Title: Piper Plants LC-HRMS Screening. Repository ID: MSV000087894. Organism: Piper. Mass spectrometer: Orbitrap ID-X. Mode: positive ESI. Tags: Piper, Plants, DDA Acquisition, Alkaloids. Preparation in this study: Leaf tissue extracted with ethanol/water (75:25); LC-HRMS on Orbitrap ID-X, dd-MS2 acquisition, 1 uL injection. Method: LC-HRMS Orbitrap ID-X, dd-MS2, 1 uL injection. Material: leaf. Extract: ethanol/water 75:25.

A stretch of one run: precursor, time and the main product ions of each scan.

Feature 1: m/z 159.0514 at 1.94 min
55.934 100
71.929 10
72.937 33
89.940 4
90.947 17
96.961 2
107.950 6
128.951 4

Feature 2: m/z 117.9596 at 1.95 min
58.065 100
59.073 64
59.930 3
76.933 6
94.943 3
95.049 2

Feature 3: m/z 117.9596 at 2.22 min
58.065 100
59.073 62
59.930 3
76.933 6
94.943 3

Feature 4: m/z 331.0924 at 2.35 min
91.055 7
106.065 4
107.050 6
119.050 8
134.061 16
135.032 14
135.045 16
136.041 4
136.053 30
137.061 100
150.020 8
152.072 14
162.020 13
178.014 6
179.024 4
180.031 14
196.077 6
214.088 7
224.072 5
240.068 5
242.084 6
268.062 5

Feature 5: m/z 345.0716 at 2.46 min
91.055 9
119.050 7
137.061 100
164.072 4
203.083 2
204.067 17
227.084 6
228.068 5
229.099 35
232.062 2
243.077 3
245.094 19
255.079 8
271.074 7
273.090 16
299.068 3
317.079 2

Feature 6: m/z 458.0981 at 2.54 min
148.040 6
176.035 7
253.061 3
263.046 30
281.057 10
291.041 14
294.065 3
305.056 11
309.051 38
311.067 5
356.103 4
366.088 3
374.113 3
384.099 12
394.084 4
402.110 100
411.086 4
412.094 22
422.078 3
430.104 41
440.089 27
458.100 9

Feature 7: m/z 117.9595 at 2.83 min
58.065 100
59.073 64
76.933 4
91.054 5

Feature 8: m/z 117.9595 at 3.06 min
58.065 100
59.073 63
59.930 2
76.933 4
94.943 2

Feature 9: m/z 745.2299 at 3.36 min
90.120 3
167.073 4
229.090 10
263.108 4
291.105 7
308.105 4
319.100 6
323.132 10
330.113 8
351.128 17
352.133 5
368.132 9
383.156 100
414.197 4
573.180 4

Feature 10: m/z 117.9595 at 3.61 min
58.065 100
59.073 62
76.933 4

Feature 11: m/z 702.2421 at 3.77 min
85.029 19
93.071 6
97.030 9
99.045 2
103.055 2
109.030 3
121.066 13
127.041 6
145.051 3
149.062 50
161.062 4
167.072 3
177.057 11
181.089 100
191.073 5
193.089 10
209.060 4
209.084 84
223.046 11

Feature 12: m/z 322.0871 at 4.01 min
82.989 2
98.984 40
107.049 4
109.005 78
114.961 6
123.026 10
127.016 3
134.060 6
135.044 49
142.993 4
151.021 100
167.016 20
168.024 6
169.032 23
179.053 2
230.988 2
248.998 20
277.030 4

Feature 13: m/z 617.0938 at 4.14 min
143.031 14
176.035 39
257.092 12
333.050 11
351.048 20
378.053 10
380.068 13
381.060 19
396.063 16
406.048 19
408.062 8
410.073 9
424.057 59
425.066 10
426.074 60
436.056 16
453.065 9
454.067 37
471.091 100
497.100 12
543.091 14
589.104 11

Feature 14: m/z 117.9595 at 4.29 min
58.065 100
59.073 63
76.933 3
95.049 3

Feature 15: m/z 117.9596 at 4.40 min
58.065 100
59.073 61
76.933 2

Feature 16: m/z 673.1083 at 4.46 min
181.049 100
199.060 4
354.989 6
355.993 4
366.989 5
370.984 7
383.989 4
385.000 42
397.001 4
403.009 6
409.000 7
410.004 4
412.994 4
415.009 4
426.001 4
427.009 21
439.008 7
469.019 9
487.031 94
488.035 4
505.040 5
523.047 4

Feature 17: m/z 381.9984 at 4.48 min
134.060 15
172.218 5
181.050 100
218.796 4
224.951 5
225.993 11
238.964 13
254.958 4
269.983 12
272.970 5
287.991 6

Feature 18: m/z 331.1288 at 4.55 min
137.060 8
162.055 8
256.063 9
257.092 6
268.060 12
285.088 47
303.099 100
331.130 61

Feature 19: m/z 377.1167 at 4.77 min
97.040 11
99.056 10
196.044 29
205.033 7
232.045 15
233.029 25
234.060 13
235.045 18
246.061 8
258.061 12
260.039 8
261.071 18
262.056 29
274.056 35
287.089 7
302.051 34
303.083 13
313.066 8
320.059 7
320.097 10
331.077 100
348.093 30

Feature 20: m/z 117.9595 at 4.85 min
58.065 100
59.073 62
76.933 3

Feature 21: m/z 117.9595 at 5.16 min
58.065 100
59.073 63
76.933 3

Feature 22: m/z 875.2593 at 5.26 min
119.975 2
175.039 18
207.065 100
232.024 4
239.101 4
249.076 27
325.071 24
337.071 22
351.341 4
355.082 12
368.957 5
379.082 24
403.082 13
409.094 6
421.092 9
439.106 5
503.052 5

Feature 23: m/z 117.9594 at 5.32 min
58.065 100
59.073 64
76.933 2

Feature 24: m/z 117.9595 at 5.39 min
58.065 100
59.073 62
76.933 2

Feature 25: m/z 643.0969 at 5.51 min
324.982 6
325.987 8
341.983 40
342.989 49
343.997 11
359.992 100
361.000 9
379.998 16
383.993 53
385.000 9
394.012 9
394.984 11
395.993 32
397.000 11
398.009 12
407.992 10
410.010 6
422.008 7
423.988 10
438.003 7
441.997 7
456.014 6

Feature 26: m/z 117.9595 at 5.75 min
58.065 100
59.073 63
76.933 2

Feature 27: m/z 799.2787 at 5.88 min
151.039 6
158.957 7
158.971 6
177.054 8
185.043 14
201.037 18
203.054 94
232.073 40
233.080 10
381.118 13
395.130 14
410.138 100
411.141 24
461.467 8
589.209 57
619.222 11
637.231 39
799.284 62

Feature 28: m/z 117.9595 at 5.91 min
58.065 100
59.073 62
76.933 2

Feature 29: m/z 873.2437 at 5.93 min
175.040 2
205.050 52
205.072 2
206.058 7
207.066 9
249.046 3
249.076 66
263.055 18
271.061 5
283.061 4
295.081 7
313.027 2
313.071 100
337.070 3
379.080 3
397.092 2
415.107 2

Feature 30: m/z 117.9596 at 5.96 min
58.065 100
59.073 62
76.933 2

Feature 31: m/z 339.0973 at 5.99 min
96.045 44
124.076 15
145.029 11
148.040 28
177.056 15
209.073 97
213.067 13
221.073 19
227.084 22
237.068 91
238.052 11
238.077 14
241.063 32
254.070 17
255.078 28
265.063 100
268.049 11
269.057 21
283.073 25
293.058 25
297.089 19
311.105 29

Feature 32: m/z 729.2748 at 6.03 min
93.920 3
103.055 8
109.002 3
113.060 6
131.051 46
134.016 3
137.062 57
151.041 26
151.077 7
163.078 100
167.071 4
175.078 3
181.052 5
189.806 2
191.073 23
217.088 3
276.904 3
313.077 8
410.796 3
599.996 3
670.504 4

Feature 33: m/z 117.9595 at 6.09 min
58.065 100
59.073 63
76.933 2

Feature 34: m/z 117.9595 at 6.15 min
58.065 100
59.073 64
76.933 2

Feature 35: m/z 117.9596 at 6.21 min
58.065 100
59.073 65
76.933 2

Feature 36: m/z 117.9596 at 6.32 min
58.065 100
59.073 64

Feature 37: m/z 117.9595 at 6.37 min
58.065 100
59.073 63
76.933 2

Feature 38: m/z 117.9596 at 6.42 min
58.065 100
59.073 63
76.933 2

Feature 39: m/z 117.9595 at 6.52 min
58.065 100
59.073 63

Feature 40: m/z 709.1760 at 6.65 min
128.913 3
207.069 5
253.067 38
281.062 16
309.014 6
309.058 100
355.101 11

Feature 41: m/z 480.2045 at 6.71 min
131.049 8
137.060 12
138.068 33
149.061 14
151.076 41
152.084 16
167.071 14
175.076 13
176.085 10
177.056 11
177.092 27
181.087 8
183.049 15
184.056 20
189.092 19
199.044 82
205.087 14
209.082 20
241.056 7
404.133 9
417.143 9
435.151 100

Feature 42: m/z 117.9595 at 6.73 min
58.065 100
59.073 65

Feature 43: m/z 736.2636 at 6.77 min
93.035 17
106.043 9
121.067 21
125.061 10
131.050 8
137.062 28
149.062 56
151.041 47
153.093 23
163.077 8
165.057 9
167.073 12
177.058 65
181.053 17
181.089 58
191.073 100
192.080 6
197.084 17
209.085 85
329.143 5
355.124 11
387.152 7

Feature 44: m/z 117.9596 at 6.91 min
58.065 100
59.073 63

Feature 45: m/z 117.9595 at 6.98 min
58.065 100
59.073 63

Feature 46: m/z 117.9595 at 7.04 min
58.065 100
59.073 65

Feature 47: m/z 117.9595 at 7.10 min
58.065 100
59.073 63
76.933 2

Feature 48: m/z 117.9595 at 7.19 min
58.065 100
59.073 64

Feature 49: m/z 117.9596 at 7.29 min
58.065 100
59.073 66

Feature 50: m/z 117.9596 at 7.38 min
58.065 100
59.073 65

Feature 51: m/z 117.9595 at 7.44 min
58.065 100
59.073 63

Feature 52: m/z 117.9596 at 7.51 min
58.065 100
59.073 64

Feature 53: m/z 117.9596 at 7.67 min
58.065 100
59.073 64

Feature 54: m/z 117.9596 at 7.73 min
58.065 100
59.073 62

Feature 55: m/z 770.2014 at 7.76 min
101.123 5
135.044 69
163.154 7
279.031 9
313.016 23
343.270 9
382.053 21
395.059 11
397.038 10
412.059 14
412.224 8
413.069 10
418.072 10
486.359 61
504.369 100
516.085 23
522.379 66

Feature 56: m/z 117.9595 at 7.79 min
58.065 100
59.073 64

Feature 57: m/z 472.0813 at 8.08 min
100.112 3
192.994 35
194.974 4
208.990 12
236.985 100
254.995 3

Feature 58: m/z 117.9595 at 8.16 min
58.065 100
59.073 65

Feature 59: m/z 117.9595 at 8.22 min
58.065 100
59.073 61

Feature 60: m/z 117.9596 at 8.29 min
58.065 100
59.073 66
76.933 2

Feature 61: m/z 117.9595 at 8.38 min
58.065 100
59.073 63

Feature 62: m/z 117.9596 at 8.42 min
58.065 100
59.073 61

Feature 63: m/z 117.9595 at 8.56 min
58.065 100
59.073 65
76.933 3
